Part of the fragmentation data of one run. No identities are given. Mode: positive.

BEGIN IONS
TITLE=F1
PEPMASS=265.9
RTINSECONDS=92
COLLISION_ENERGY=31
191.0 999
219.0 671
233.9 478
192.1 397
132.1 387
251.0 382
150.1 307
248.1 296
176.1 258
247.1 223
189.9 216
135.2 171
220.1 169
213.1 72
255.7 53
252.0 51
237.1 50
249.0 44
122.3 41
175.3 39
250.0 39
238.1 38
193.1 36
257.7 36
221.2 33
131.0 31
257.0 31
224.1 26
89.2 25
173.2 25
134.3 24
230.0 21
266.1 21
202.1 20
151.1 20
END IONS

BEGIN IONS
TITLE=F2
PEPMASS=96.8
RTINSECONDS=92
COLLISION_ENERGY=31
69.2 999
END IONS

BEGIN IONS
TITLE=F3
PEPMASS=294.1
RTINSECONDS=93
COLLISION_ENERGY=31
276.2 999
END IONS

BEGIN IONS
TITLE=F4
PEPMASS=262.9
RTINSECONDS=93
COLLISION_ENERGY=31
145.0 999
85.1 854
230.9 221
245.1 189
244.0 183
185.2 167
173.1 142
132.2 135
204.2 132
217.1 117
131.2 101
187.1 95
230.1 88
215.9 85
146.2 85
144.1 81
253.4 72
156.1 50
86.1 48
246.2 45
234.3 41
218.1 39
202.8 39
212.8 39
226.1 38
174.0 36
189.1 34
235.2 34
227.1 30
239.3 28
220.1 27
175.1 26
186.2 26
188.2 22
219.0 21
END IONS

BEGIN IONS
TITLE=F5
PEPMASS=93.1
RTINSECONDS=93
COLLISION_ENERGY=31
75.1 999
57.1 134
END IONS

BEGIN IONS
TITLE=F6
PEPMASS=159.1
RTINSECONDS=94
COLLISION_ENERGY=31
99.1 999
100.1 671
141.0 204
117.1 104
END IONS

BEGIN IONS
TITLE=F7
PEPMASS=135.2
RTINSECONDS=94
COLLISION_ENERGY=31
89.2 999
END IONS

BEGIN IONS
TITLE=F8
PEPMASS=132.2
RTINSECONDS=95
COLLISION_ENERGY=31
86.1 999
END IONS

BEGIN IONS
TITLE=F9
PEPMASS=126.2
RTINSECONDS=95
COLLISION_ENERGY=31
109.1 999
END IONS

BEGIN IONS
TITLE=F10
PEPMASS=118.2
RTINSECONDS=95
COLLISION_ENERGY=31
72.1 999
100.1 35
END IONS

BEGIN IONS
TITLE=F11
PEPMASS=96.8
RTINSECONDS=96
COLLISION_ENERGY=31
69.1 999
79.1 806
55.1 453
67.0 161
66.1 93
56.1 29
58.8 23
68.2 22
END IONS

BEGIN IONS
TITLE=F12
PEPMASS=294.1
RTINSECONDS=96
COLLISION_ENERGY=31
276.1 999
END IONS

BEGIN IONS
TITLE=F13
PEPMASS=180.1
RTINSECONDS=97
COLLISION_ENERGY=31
137.1 999
163.1 548
162.1 519
180.1 510
135.1 489
133.2 359
134.2 350
110.1 251
138.3 103
151.1 78
165.0 65
161.2 64
152.2 52
148.2 35
171.2 32
132.3 31
153.3 31
86.2 28
149.1 25
121.2 22
END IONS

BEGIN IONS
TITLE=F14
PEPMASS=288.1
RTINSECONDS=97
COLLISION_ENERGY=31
270.1 999
END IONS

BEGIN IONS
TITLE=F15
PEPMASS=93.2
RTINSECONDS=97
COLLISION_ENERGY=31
75.1 999
57.1 128
END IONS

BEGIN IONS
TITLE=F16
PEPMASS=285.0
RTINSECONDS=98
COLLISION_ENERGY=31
153.0 999
END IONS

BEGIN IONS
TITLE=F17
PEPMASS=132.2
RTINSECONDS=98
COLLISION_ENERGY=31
86.2 999
END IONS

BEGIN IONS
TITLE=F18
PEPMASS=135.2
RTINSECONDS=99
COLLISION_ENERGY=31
89.1 999
107.2 47
END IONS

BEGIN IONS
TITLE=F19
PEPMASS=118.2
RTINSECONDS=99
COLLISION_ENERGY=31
72.1 999
100.1 22
END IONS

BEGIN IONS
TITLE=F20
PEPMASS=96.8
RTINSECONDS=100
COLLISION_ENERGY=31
79.1 999
69.0 949
55.1 467
97.1 110
81.1 47
77.2 20
END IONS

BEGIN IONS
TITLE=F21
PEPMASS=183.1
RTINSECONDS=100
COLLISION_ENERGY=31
155.1 999
156.1 66
126.1 49
165.0 36
135.1 33
136.2 32
164.0 31
134.1 28
183.1 23
152.1 22
END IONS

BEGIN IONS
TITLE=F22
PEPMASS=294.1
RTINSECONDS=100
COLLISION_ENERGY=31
276.1 999
END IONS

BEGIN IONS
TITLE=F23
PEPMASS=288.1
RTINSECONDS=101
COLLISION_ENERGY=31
270.1 999
END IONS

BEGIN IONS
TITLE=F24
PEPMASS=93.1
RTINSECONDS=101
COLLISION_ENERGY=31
75.1 999
57.1 139
END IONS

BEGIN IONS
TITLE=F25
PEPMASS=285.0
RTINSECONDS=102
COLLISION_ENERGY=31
153.0 999
END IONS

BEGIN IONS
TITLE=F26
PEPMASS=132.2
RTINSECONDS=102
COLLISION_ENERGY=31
86.2 999
END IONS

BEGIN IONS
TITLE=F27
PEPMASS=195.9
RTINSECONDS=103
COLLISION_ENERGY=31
164.0 999
89.2 144
133.2 142
177.1 121
178.0 97
151.2 57
138.2 38
179.0 24
70.1 23
150.4 22
167.2 21
END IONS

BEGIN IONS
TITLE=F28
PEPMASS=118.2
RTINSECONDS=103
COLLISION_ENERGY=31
72.1 999
END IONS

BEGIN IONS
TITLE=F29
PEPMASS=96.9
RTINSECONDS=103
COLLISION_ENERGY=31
79.1 999
69.1 751
55.1 266
97.1 91
67.3 57
68.0 26
END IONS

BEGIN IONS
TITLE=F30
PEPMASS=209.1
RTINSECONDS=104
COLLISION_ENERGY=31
192.0 999
163.1 24
END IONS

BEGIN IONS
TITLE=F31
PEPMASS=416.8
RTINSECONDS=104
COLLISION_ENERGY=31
209.1 999
192.2 203
146.1 23
END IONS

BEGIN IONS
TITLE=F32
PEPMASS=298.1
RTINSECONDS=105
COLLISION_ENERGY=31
152.2 999
END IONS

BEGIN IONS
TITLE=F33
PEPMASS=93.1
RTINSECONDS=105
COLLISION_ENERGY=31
75.1 999
57.1 116
END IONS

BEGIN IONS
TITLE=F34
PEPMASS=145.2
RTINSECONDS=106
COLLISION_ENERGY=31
85.1 999
127.1 701
99.1 85
86.2 73
126.3 58
103.2 53
102.1 30
98.1 25
END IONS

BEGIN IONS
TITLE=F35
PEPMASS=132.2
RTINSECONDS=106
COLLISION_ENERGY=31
86.1 999
114.1 23
END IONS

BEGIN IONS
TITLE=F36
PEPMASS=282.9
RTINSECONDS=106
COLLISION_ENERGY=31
137.1 999
266.1 22
END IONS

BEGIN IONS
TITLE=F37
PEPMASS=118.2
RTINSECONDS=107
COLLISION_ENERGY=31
72.1 999
END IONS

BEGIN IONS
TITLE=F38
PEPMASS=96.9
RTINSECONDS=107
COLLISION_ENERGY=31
69.1 999
79.1 821
55.2 413
67.1 109
97.0 32
81.3 26
END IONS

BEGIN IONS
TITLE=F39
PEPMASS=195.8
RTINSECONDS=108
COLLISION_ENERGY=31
163.9 999
178.1 619
133.2 209
89.1 196
177.1 145
154.2 122
179.1 85
151.1 76
70.2 74
138.1 63
149.2 51
137.1 30
107.2 27
150.1 23
152.2 22
END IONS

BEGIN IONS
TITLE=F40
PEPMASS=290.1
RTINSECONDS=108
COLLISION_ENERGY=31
272.2 999
171.1 24
END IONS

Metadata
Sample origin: Rattus norvegicus
Instrument: Thermo Q Exactive Orbitrap
This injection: method: positive mode, reversed phase C18-PFP; material: brain tissue; chromatography: Reversed phase; ACE Excel 2 C18-PFP (100 x 2.1mm, 2um)
Title: Cocaine administration and withdrawal
